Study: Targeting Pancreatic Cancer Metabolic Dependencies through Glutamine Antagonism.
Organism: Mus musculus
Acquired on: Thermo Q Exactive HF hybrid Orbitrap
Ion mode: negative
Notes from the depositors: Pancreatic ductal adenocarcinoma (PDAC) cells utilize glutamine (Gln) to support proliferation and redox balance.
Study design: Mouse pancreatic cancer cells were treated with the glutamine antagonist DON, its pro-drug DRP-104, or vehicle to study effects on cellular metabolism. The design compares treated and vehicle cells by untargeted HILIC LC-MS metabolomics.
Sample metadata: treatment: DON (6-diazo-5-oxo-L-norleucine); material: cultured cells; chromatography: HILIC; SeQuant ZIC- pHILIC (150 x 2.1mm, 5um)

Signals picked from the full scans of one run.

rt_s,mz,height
151,874.6137,6.0e4
151,766.5372,5.8e4
151,78.0963,5.8e4
151,122.0277,5.3e4
151,93.0175,5.1e4
151,93.8192,4.9e4
151,309.1733,4.7e4
151,648.6225,4.4e4
151,616.4699,4.3e4
151,868.5667,4.3e4
151,238.1270,4.0e4
153,78.0917,1.9e5
153,253.2914,1.8e5
153,847.5871,1.8e5
153,122.0172,1.6e5
153,239.2370,1.5e5
153,510.2899,1.5e5
153,804.5729,1.3e5
153,293.2474,1.1e5
153,78.1143,9.7e4
153,227.1402,9.5e4
153,279.1626,7.1e4
153,321.2429,7.0e4
153,334.2822,6.6e4
153,419.2554,6.5e4
153,78.0701,6.5e4
153,538.5078,6.3e4
153,374.1135,6.0e4
153,122.0350,5.9e4
153,78.0977,5.5e4
153,620.5966,4.5e4
153,368.2795,4.1e4
153,78.0883,4.0e4
153,401.3266,3.6e4
153,385.2943,3.6e4
153,78.0654,3.5e4
153,323.2945,3.4e4
155,122.0424,1.9e5
155,618.5813,1.3e5
155,742.5365,1.1e5
